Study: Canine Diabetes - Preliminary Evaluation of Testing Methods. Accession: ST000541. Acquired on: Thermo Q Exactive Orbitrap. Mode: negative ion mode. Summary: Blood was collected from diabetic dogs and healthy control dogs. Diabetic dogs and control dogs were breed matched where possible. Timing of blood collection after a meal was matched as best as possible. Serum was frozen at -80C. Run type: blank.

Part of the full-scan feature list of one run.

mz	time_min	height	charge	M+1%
262.9529	0.69	3.0e5	1	14
210.9312	0.69	1.6e5	-	-
220.9393	0.70	8.4e5	-	-
140.9860	0.70	2.5e5	-	-
400.8968	0.70	1.7e5	1	25
298.9165	0.70	2.6e5	1	13
322.8976	0.70	1.9e5	-	-
204.9794	0.73	9.1e5	1	4
203.9831	0.73	2.5e5	-	-
197.8078	0.73	1.2e6	1	2
164.9271	0.73	3.0e5	-	-
92.0066	0.73	1.7e5	-	-
195.8108	0.74	1.0e6	1	3
160.8419	0.74	7.7e5	-	-
162.8390	0.74	7.0e5	1	3
178.8839	0.74	2.6e5	-	-
132.9949	0.74	1.2e6	1	2
176.0054	0.74	3.9e5	-	-
131.9986	0.74	3.4e5	-	-
80.9744	0.74	2.5e5	-	-
202.9982	0.74	2.4e6	-	-
202.0018	0.74	1.8e6	-	-
177.0018	0.74	7.7e5	-	-
246.0085	0.74	6.5e5	-	-
247.0048	0.74	6.4e5	-	-
201.0055	0.74	4.5e5	-	-
205.0136	0.74	2.8e5	-	-
114.9843	0.74	2.7e5	-	-
203.9976	0.74	2.4e5	1	18
245.0122	0.74	2.3e5	-	-
204.0171	0.74	2.3e5	-	-
290.0156	0.74	1.7e5	-	-
204.9938	0.75	3.1e5	-	-
105.0169	0.75	3.9e5	-	-
104.0206	0.75	1.9e5	-	-
232.9743	0.78	3.3e5	-	-
88.9660	0.78	1.8e5	-	-
92.0066	0.82	1.7e5	-	-
88.9650	0.83	2.0e5	-	-
92.0066	0.91	1.8e5	-	-
89.0097	0.92	1.9e5	-	-
92.0066	0.98	1.8e5	-	-
89.0096	1.03	2.0e5	-	-
89.0108	1.04	1.7e5	-	-
133.0142	1.06	2.8e5	1	5
92.0066	1.07	1.7e5	-	-
89.0099	1.18	1.9e5	-	-
92.0066	1.18	1.8e5	-	-
88.9652	1.21	2.0e5	-	-
89.0237	1.21	5.1e5	1	4
112.9855	1.24	1.0e7	1	2
92.0066	1.27	1.8e5	-	-
72.9925	1.30	4.1e5	-	-
89.0096	1.34	2.0e5	-	-
92.0066	1.43	1.8e5	-	-
92.0066	1.49	1.8e5	-	-
92.0066	1.53	1.7e5	-	-
92.0066	1.61	1.7e5	-	-
89.0108	1.62	1.8e5	-	-
89.0095	1.64	2.2e5	-	-
92.0066	1.70	1.8e5	-	-
88.9652	1.79	2.3e5	-	-
92.0066	1.79	1.9e5	-	-
89.0098	1.90	2.1e5	-	-
92.0066	1.92	1.9e5	-	-
89.0096	1.99	2.3e5	-	-
88.9665	1.99	1.8e5	-	-
92.0066	2.01	1.8e5	-	-
89.0108	2.02	1.9e5	-	-
96.9598	2.03	2.9e5	-	-
92.0066	2.06	1.7e5	-	-
92.0066	2.14	1.8e5	-	-
92.0066	2.16	1.8e5	-	-
92.0066	2.24	1.9e5	-	-
92.0066	2.35	2.0e5	-	-
92.0066	2.40	1.9e5	-	-
88.9651	2.42	2.3e5	-	-
89.0098	2.44	2.3e5	-	-
92.0066	2.44	1.8e5	-	-
92.0066	2.47	1.9e5	-	-
92.0066	2.48	1.9e5	-	-
88.9657	2.52	2.2e5	-	-
92.0066	2.54	2.0e5	-	-
89.0098	2.63	2.3e5	-	-
88.9652	2.68	2.3e5	-	-
72.9925	2.71	2.7e5	-	-
92.0066	2.72	2.0e5	-	-
89.0096	2.82	2.5e5	-	-
92.0066	2.83	1.8e5	-	-
92.0066	2.96	1.9e5	-	-
92.0066	3.01	1.8e5	-	-
92.0066	3.05	2.1e5	-	-
89.0109	3.05	1.7e5	-	-
92.0066	3.11	1.8e5	-	-
88.9653	3.12	2.5e5	-	-
72.9925	3.15	2.6e5	-	-
92.0066	3.16	1.9e5	-	-
92.0066	3.19	1.9e5	-	-
72.9925	3.33	2.6e5	-	-
92.0066	3.35	2.1e5	-	-
92.0066	3.41	2.0e5	-	-
92.0066	3.45	1.9e5	-	-
92.0066	3.52	1.9e5	-	-
92.0066	3.56	1.9e5	-	-
89.0108	3.58	1.9e5	-	-
88.9653	3.58	2.4e5	-	-
89.0097	3.62	2.5e5	-	-
92.0066	3.64	2.0e5	-	-
92.0066	3.66	1.9e5	-	-
92.0066	3.68	1.8e5	-	-
92.0066	3.72	1.9e5	-	-
92.0066	3.75	2.0e5	-	-
92.0066	3.87	2.0e5	-	-
89.0096	3.93	2.4e5	-	-
92.0066	3.94	2.2e5	-	-
92.0066	4.00	2.0e5	-	-
92.0066	4.07	1.8e5	-	-
92.0066	4.09	2.0e5	-	-
89.0099	4.13	2.3e5	-	-
92.0066	4.17	1.9e5	-	-
92.0065	4.19	1.9e5	-	-
88.9654	4.22	2.5e5	-	-
92.0066	4.22	1.9e5	-	-
89.0096	4.34	2.5e5	-	-
92.0066	4.37	2.0e5	-	-
92.0066	4.42	2.0e5	-	-
92.0066	4.46	1.9e5	-	-
89.0110	4.52	1.8e5	-	-
92.0066	4.59	1.9e5	-	-
89.0108	4.59	1.9e5	-	-
92.0066	4.62	1.9e5	-	-
92.0066	4.68	2.0e5	-	-
92.0066	4.71	2.0e5	-	-
134.9937	4.75	1.8e5	-	-
92.0066	4.76	2.0e5	-	-
72.9925	4.78	2.5e5	-	-
92.0066	4.80	2.0e5	-	-
88.9665	4.80	1.8e5	-	-
89.0098	4.90	2.3e5	-	-
92.0066	4.92	2.1e5	-	-
92.0066	4.96	1.8e5	-	-
92.0065	4.98	1.8e5	-	-
92.0066	5.02	1.9e5	-	-
89.0095	5.03	2.5e5	-	-
88.9654	5.05	2.3e5	-	-
89.0106	5.07	2.3e5	-	-
88.9876	5.12	6.1e7	1	2
92.0066	5.13	2.0e5	-	-
92.0066	5.17	1.9e5	-	-
88.9653	5.17	2.3e5	-	-
92.0066	5.23	1.9e5	-	-
220.9393	5.23	9.1e5	-	-
306.9253	5.23	6.6e5	-	-
218.9456	5.23	3.8e5	-	-
178.9836	5.23	3.2e5	1	6
262.9354	5.23	3.0e5	-	-
202.9412	5.23	1.6e5	-	-
92.0066	5.25	2.0e5	-	-
88.9658	5.28	2.4e5	-	-
92.0066	5.29	1.9e5	-	-
92.0066	5.33	2.0e5	-	-
116.9829	5.38	4.3e6	-	-
92.0066	5.39	1.9e5	-	-
89.0097	5.39	2.4e5	-	-
92.0066	5.47	2.1e5	-	-
117.9863	5.47	1.6e5	-	-
92.0066	5.53	2.1e5	-	-
92.0066	5.59	2.2e5	-	-
118.9985	5.61	5.3e5	-	-
92.0066	5.66	2.0e5	-	-
89.0099	5.71	2.1e5	-	-
92.0066	5.74	2.0e5	-	-
89.0097	5.82	1.9e5	-	-
92.0066	5.84	2.3e5	-	-
84.0087	5.86	1.8e5	-	-
92.0066	5.87	1.9e5	-	-
100.0037	5.97	1.4e6	-	-
92.0066	5.98	2.1e5	-	-
88.9654	6.00	1.7e5	-	-
92.0250	6.03	1.5e5	-	-
72.9925	6.04	5.9e5	-	-
103.0034	6.04	2.4e5	-	-
92.0250	6.11	1.5e5	-	-
89.0096	6.14	1.7e5	-	-
85.0039	6.14	1.4e6	-	-
92.0250	6.14	1.9e5	-	-
92.0066	6.19	2.2e5	-	-
130.0145	6.21	3.5e5	-	-
92.0250	6.26	2.0e5	-	-
92.0250	6.29	1.9e5	-	-
92.0066	6.37	2.0e5	-	-
75.0082	6.39	1.7e5	-	-
92.0066	6.41	2.1e5	-	-
92.0250	6.42	1.9e5	1	7
88.0037	6.49	8.3e5	-	-
87.0084	6.61	3.6e5	1	5
92.0249	6.61	2.0e5	-	-
114.0196	6.61	1.6e5	-	-
84.0087	6.68	3.7e5	-	-
92.0250	6.74	2.0e5	-	-
98.0244	6.74	1.9e5	1	5
92.0250	6.88	1.6e5	-	-
146.9611	6.99	2.2e5	-	-
141.0306	7.00	2.1e5	-	-
92.0249	7.01	1.7e5	-	-
145.0506	7.04	2.6e5	1	6
125.0356	7.12	1.5e5	-	-
83.0246	7.13	9.9e5	-	-
162.8391	7.22	3.8e5	1	3
92.0249	7.24	1.5e5	-	-
136.8628	7.31	2.0e5	-	-
132.8678	7.32	6.4e5	-	-
134.8654	7.32	6.4e5	-	-
160.8420	7.34	4.1e5	-	-
96.9693	7.43	5.6e5	-	-
106.0409	7.53	2.2e5	-	-
152.9785	7.55	1.8e5	-	-
89.0240	7.85	1.7e5	1	4
165.0192	8.06	3.9e5	1	9
87.0084	8.45	3.1e5	-	-
88.0036	8.45	1.7e5	-	-
173.0818	8.56	1.2e6	1	8
242.9432	8.58	4.0e5	-	-
361.2230	8.71	3.3e5	1	20
182.9884	8.74	2.1e5	-	-
171.0663	8.74	5.0e5	1	9
261.1341	8.88	1.5e5	1	14
361.2230	9.01	3.8e5	1	21
164.9272	9.21	5.1e5	-	-
174.9560	9.22	4.1e6	1	3
187.0974	9.22	3.9e6	1	10
209.0794	9.22	3.8e5	1	10
158.9785	9.22	1.7e5	1	14
166.9242	9.22	1.7e5	-	-
343.2123	9.49	1.6e5	1	20
201.1131	9.85	5.2e5	1	11
173.1182	10.02	3.2e5	1	10
347.2436	10.05	1.6e5	1	20
196.0250	10.29	2.0e6	1	9
138.0197	10.41	1.6e5	1	6
215.1287	10.43	3.1e5	1	12
449.2756	10.46	4.0e5	1	26
181.0869	10.53	4.1e5	1	11
242.1761	10.54	7.3e5	1	15
168.0302	10.55	5.8e5	1	8
449.2756	10.59	4.1e5	1	26
439.2467	10.59	1.5e5	1	24
225.1495	10.61	6.6e5	1	14
180.9730	10.94	3.9e5	1	4
329.2331	10.94	4.1e6	1	20
397.2204	10.94	3.1e5	1	21
229.1443	10.99	1.7e5	1	13
92.0249	11.01	1.7e5	-	-
329.2331	11.06	4.2e6	1	20
397.2204	11.06	3.0e5	1	22
365.2096	11.06	1.7e5	1	23
449.2756	11.08	2.6e5	-	-
169.0870	11.21	1.2e6	1	11
213.0152	11.25	5.8e5	1	9
227.1289	11.28	2.1e5	1	11
243.1600	11.50	2.1e5	1	14
106.0409	11.59	2.4e5	-	-
397.2204	11.65	2.2e5	1	22
329.2331	11.65	2.9e6	1	20
106.0409	11.74	3.1e5	-	-
106.0409	11.83	3.8e5	1	6
106.0409	11.98	2.9e5	1	7
309.1707	12.00	2.6e5	1	18
361.1631	12.11	2.9e5	1	21
293.1758	12.11	4.1e6	1	19
146.9659	12.11	2.2e5	-	-
129.9758	12.13	2.5e5	1	1
309.1706	12.17	6.6e5	1	18
119.9470	12.17	1.9e5	-	-
106.0409	12.18	6.4e5	1	6
207.1389	12.18	2.3e5	1	14
106.0409	12.24	5.9e5	1	5
106.0409	12.29	1.1e6	1	5
190.9284	12.29	7.9e5	-	-
146.9386	12.29	5.3e5	-	-
92.0249	12.29	1.8e5	-	-
88.9877	12.29	1.7e5	-	-
107.0361	12.29	1.5e5	-	-
435.2961	12.33	1.8e5	1	24
106.0409	12.35	7.1e5	1	6
112.9856	12.37	5.9e6	-	-
102.9566	12.37	4.8e5	-	-
104.9537	12.37	1.8e5	-	-
309.1706	12.41	1.6e5	1	20
106.0409	12.44	8.5e5	1	6
309.1706	12.50	2.7e5	1	18
191.1076	12.56	4.4e5	1	13
239.1287	12.60	6.0e5	1	14
140.9861	12.64	1.7e5	-	-
311.1862	12.67	5.8e5	1	19
106.0409	12.68	1.2e6	1	6
109.0406	12.68	1.7e5	1	6
107.0361	12.68	1.6e5	-	-
315.2537	12.70	2.6e5	1	19
368.9762	12.73	1.5e5	-	-
412.9662	12.74	3.2e5	-	-
293.1757	12.76	7.3e6	1	19
361.1630	12.76	4.2e5	1	20
91.0032	12.77	1.1e7	1	2
315.2537	12.77	6.8e5	1	19
313.0782	12.79	2.2e5	1	26
106.0409	12.79	1.8e6	1	5
107.0361	12.79	2.4e5	-	-
88.9877	12.79	1.9e5	-	-
83.0246	12.80	8.7e5	1	3
165.8944	12.92	2.0e5	-	-
106.0409	12.94	1.6e6	1	5
173.9260	12.94	5.6e5	-	-
383.2413	12.94	2.1e5	1	23
315.2538	12.95	3.5e6	1	20
163.8973	12.98	5.6e5	-	-
295.1548	12.99	1.7e5	1	19
119.9075	13.00	4.1e5	-	-
99.9255	13.02	2.1e5	-	-
293.1757	13.13	5.5e5	1	20
265.1476	13.15	2.6e5	-	-
129.9363	13.15	3.6e5	-	-
224.0927	13.18	1.7e5	1	14
277.1806	13.23	1.8e5	1	17
99.9254	13.23	2.2e5	-	-
194.0820	13.31	1.7e6	1	11
88.9876	13.42	1.6e5	-	-
277.1442	13.53	9.5e5	1	17
153.8685	13.55	1.7e5	-	-
148.9186	13.71	3.2e5	-	-
231.9314	13.74	3.7e5	-	-
189.9314	13.74	1.7e5	-	-
311.1684	13.77	2.0e5	-	-
165.0407	13.89	3.7e5	-	-
221.1545	13.97	7.2e5	1	16
115.9208	14.06	9.3e5	-	-
233.1544	14.19	6.3e5	1	17
88.9876	14.22	1.6e5	-	-
299.2589	14.24	1.7e5	-	-
98.9389	14.27	1.5e5	-	-
92.0066	14.28	2.4e5	-	-
325.1840	14.30	1.6e5	-	-
239.0674	14.31	6.5e5	1	13
98.9389	14.39	1.6e5	-	-
299.2588	14.44	6.1e5	1	17
99.9254	14.45	2.6e5	-	-
98.9389	14.46	1.7e5	-	-
299.2589	14.57	4.5e5	1	20
99.9254	14.59	2.6e5	-	-
832.6038	14.66	2.2e5	-	-
827.5638	14.68	2.9e5	-	-
88.9876	14.68	1.9e5	-	-
98.9389	14.71	1.6e5	-	-
90.0094	14.71	2.9e5	-	-
88.9876	14.74	2.2e5	-	-
90.0094	14.80	3.1e5	-	-
95.0248	14.80	1.6e5	-	-
239.0594	14.81	4.2e5	-	-
852.5758	14.83	2.7e5	-	-
826.5603	14.84	5.6e5	-	-
99.9254	14.93	2.6e5	-	-
90.0094	14.99	3.5e5	-	-
95.0248	14.99	1.5e5	-	-
99.9254	15.05	2.4e5	-	-
90.0094	15.06	2.9e5	-	-
99.9254	15.14	2.4e5	-	-
99.9254	15.18	2.4e5	-	-
250.1446	15.23	8.4e5	1	14
95.0248	15.29	1.6e5	-	-
99.9254	15.31	2.5e5	-	-
216.8535	15.39	7.3e5	-	-
217.8537	15.39	1.8e5	-	-
91.0297	15.43	2.4e5	-	-
95.0247	15.43	1.9e5	-	-
85.0038	15.53	4.4e5	-	-
99.9254	15.53	2.4e5	-	-
135.0677	15.63	1.9e5	-	-
99.9253	15.65	2.4e5	-	-
239.0594	15.66	4.5e5	-	-
313.0782	15.66	1.9e5	1	29
95.0248	15.68	2.2e5	-	-
99.9254	15.70	2.4e5	-	-
135.0676	15.76	2.8e5	-	-
99.9254	15.79	2.5e5	-	-
95.0247	15.87	2.5e5	-	-
135.0677	15.87	2.5e5	-	-
113.0355	15.87	1.7e5	-	-
99.9253	15.94	2.4e5	-	-
99.9253	15.95	2.3e5	-	-
83.0246	15.96	3.4e6	1	3
107.0361	15.96	1.3e6	-	-
92.0250	15.96	9.9e5	-	-
108.0202	15.96	3.2e5	-	-
205.9661	15.96	2.8e5	-	-
91.0297	15.96	2.5e5	-	-
95.0247	15.96	2.0e5	-	-
120.0203	15.96	1.8e5	-	-
82.0293	15.96	1.8e5	-	-
109.0406	16.16	1.4e6	1	7
124.0516	16.16	1.1e6	-	-
